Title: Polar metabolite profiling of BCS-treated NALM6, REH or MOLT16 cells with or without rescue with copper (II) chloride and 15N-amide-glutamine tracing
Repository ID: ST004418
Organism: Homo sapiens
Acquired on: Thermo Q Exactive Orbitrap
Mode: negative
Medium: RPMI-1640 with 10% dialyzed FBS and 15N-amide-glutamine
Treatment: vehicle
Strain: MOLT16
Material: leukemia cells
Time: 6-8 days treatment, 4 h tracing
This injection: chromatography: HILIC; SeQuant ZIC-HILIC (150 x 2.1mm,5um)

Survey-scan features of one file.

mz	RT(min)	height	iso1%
187.967	13.55	1.8e5	-
205.000	13.55	1.4e5	-
199.009	13.58	3.5e5	-
229.960	13.58	3.4e5	-
259.010	13.58	2.0e5	15
71.014	13.60	1.6e5	-
337.042	13.63	7.2e5	15
215.998	13.63	1.8e5	-
135.032	13.68	1.0e6	-
112.990	13.70	1.6e5	-
83.014	13.73	1.7e5	-
343.043	13.73	1.4e5	-
292.979	13.76	2.5e5	-
394.064	13.76	1.8e5	13
370.956	13.78	1.8e5	-
117.021	13.78	5.1e5	-
112.990	13.83	1.6e5	-
345.058	13.86	8.3e5	15
319.031	13.86	5.7e5	-
229.977	13.86	4.0e5	7
135.032	13.88	1.0e6	-
110.026	13.93	3.8e5	-
165.021	13.93	3.3e5	-
373.042	13.93	2.4e5	14
342.045	13.96	1.1e6	9
240.052	13.96	6.8e5	11
111.011	13.96	6.4e5	-
159.529	13.96	3.0e5	-
216.052	13.96	3.0e5	10
435.079	13.98	1.8e5	-
147.032	13.98	7.7e5	-
89.025	13.98	5.1e5	-
335.063	14.00	5.1e5	-
364.027	14.00	3.0e5	10
273.062	14.01	2.1e5	-
424.055	14.03	2.3e5	-
112.990	14.03	1.5e5	-
275.042	14.06	1.8e5	-
217.036	14.09	1.5e5	-
308.027	14.14	1.5e5	-
153.114	14.16	2.1e5	-
112.990	14.24	1.7e5	-
347.027	14.47	1.2e6	14
112.990	14.59	1.4e5	-
131.084	14.62	1.3e6	6
195.088	14.62	7.0e5	6
301.051	14.62	1.7e5	-
369.199	14.64	2.4e5	-
178.061	14.64	3.7e5	6
183.114	14.67	1.6e6	-
138.095	14.67	3.8e5	-
235.080	14.67	2.9e5	8
205.096	14.67	2.3e5	-
135.032	14.69	9.5e5	-
116.930	14.82	3.7e5	-
194.907	14.84	3.8e5	-
254.983	14.95	3.3e5	6
170.011	15.02	2.8e5	-
214.001	15.10	8.3e5	8
254.983	15.46	1.5e5	-
141.021	15.49	2.0e5	-
384.004	15.51	2.0e5	-
320.896	15.64	1.6e5	-
213.983	15.77	1.2e6	-
198.956	15.77	1.8e5	-
378.989	15.79	2.3e5	-
298.914	15.79	1.8e5	-
411.964	15.84	1.7e6	-
135.032	15.85	7.9e5	-
432.943	15.85	2.2e5	-
168.985	15.85	1.6e5	-
412.956	15.87	8.7e5	-
147.032	16.00	5.7e5	-
258.922	16.05	3.1e5	-
135.032	16.08	8.4e5	-
141.003	16.08	2.1e5	-
335.009	16.10	2.1e5	-
444.949	16.15	1.5e5	-
89.025	16.36	4.6e5	-
154.949	16.44	5.4e5	-
363.978	16.51	4.2e5	16
172.959	16.67	1.3e6	-
232.926	16.67	2.5e5	-
89.025	16.70	4.8e5	-
381.989	16.80	2.6e5	16
406.903	17.13	2.6e5	-
166.056	17.16	2.1e5	-
425.972	17.24	1.7e5	-
117.021	17.26	3.5e5	-
328.926	17.47	4.0e5	-
135.032	17.60	8.1e5	-
314.887	17.70	2.2e5	-
89.025	17.75	5.3e5	-
173.959	17.75	1.5e5	-
250.949	17.98	2.8e5	-
94.993	18.04	3.5e5	-
172.972	18.14	2.0e5	-
180.960	18.32	2.0e5	-
254.920	18.35	1.9e5	-
365.993	18.50	2.9e5	-
204.914	18.50	1.9e5	-
154.961	18.55	1.7e5	-
246.931	18.58	1.9e5	-
376.862	18.60	1.5e5	-
244.907	18.62	2.3e5	-
310.878	18.63	1.9e5	-
350.871	18.68	1.7e5	-
416.843	18.70	1.5e5	-
120.974	18.76	1.8e5	-
140.980	18.86	2.0e6	-
135.032	18.86	8.4e5	-
162.954	18.88	3.3e5	-
860.382	18.88	2.7e5	-
979.343	18.88	1.9e5	-
825.396	18.88	1.8e5	-
228.843	18.88	1.7e5	-
266.930	18.90	3.3e5	-
122.964	18.90	2.7e5	-
789.738	18.90	2.0e5	-
162.954	18.93	6.4e5	-
124.003	18.93	3.4e5	-
931.193	18.93	1.9e5	-
767.748	18.95	2.8e5	-
91.639	18.95	2.8e5	-
229.027	18.95	2.3e5	-
754.752	18.95	2.1e5	-
944.022	18.98	4.8e5	-
99.008	18.98	4.2e5	-
122.964	18.98	3.8e5	-
478.858	18.98	1.9e5	-
76.199	18.98	1.5e5	-
257.982	19.00	6.5e5	-
188.931	19.00	4.6e5	-
168.963	19.00	3.4e5	-
200.959	19.00	2.1e5	-
527.831	19.00	1.9e5	-
101.990	19.00	1.7e5	-
70.313	19.00	1.7e5	-
294.926	19.00	1.7e5	-
146.988	19.00	1.7e5	-
199.172	19.00	1.7e5	-
73.977	19.00	1.6e5	-
456.940	19.00	1.6e5	-
122.026	19.00	1.5e5	-
368.885	19.03	1.6e6	-
228.923	19.03	6.6e5	-
185.977	19.03	6.0e5	-
163.016	19.03	5.5e5	-
375.870	19.03	2.9e5	-
150.964	19.03	2.6e5	-
288.888	19.03	2.5e5	-
123.005	19.03	2.4e5	-
683.775	19.03	2.3e5	-
295.036	19.03	2.3e5	-
354.860	19.03	2.0e5	-
82.087	19.03	2.0e5	-
189.008	19.03	1.8e5	-
73.978	19.03	1.8e5	-
349.390	19.03	1.6e5	-
646.787	19.03	1.5e5	-
246.899	19.04	8.3e5	-
449.862	19.04	2.3e5	-
335.056	19.04	2.1e5	-
401.077	19.04	1.7e5	-
310.936	19.05	2.1e6	-
376.907	19.05	1.7e6	7
277.925	19.05	1.4e6	-
950.687	19.05	9.7e5	-
860.047	19.05	9.2e5	-
180.928	19.05	8.3e5	-
164.979	19.05	6.7e5	-
237.933	19.05	5.9e5	-
696.772	19.05	5.2e5	-
392.855	19.05	5.2e5	-
522.864	19.05	4.6e5	-
878.210	19.05	4.2e5	-
951.188	19.05	3.8e5	-
803.070	19.05	3.1e5	-
588.836	19.05	2.8e5	-
102.991	19.05	2.6e5	-
100.002	19.05	2.5e5	-
220.920	19.05	2.2e5	-
383.889	19.05	1.7e5	-
412.887	19.05	1.6e5	-
336.891	19.07	1.6e5	-
908.707	19.07	1.8e6	-
825.730	19.07	1.6e6	51
507.836	19.07	1.5e6	-
295.406	19.07	9.1e5	-
686.278	19.07	8.7e5	-
767.414	19.07	8.4e5	-
732.093	19.07	8.3e5	-
560.317	19.07	8.2e5	-
226.019	19.07	5.9e5	-
228.840	19.07	5.2e5	-
294.918	19.07	4.9e5	-
163.996	19.07	4.6e5	-
315.402	19.07	4.1e5	-
165.975	19.07	3.5e5	-
116.964	19.07	3.0e5	-
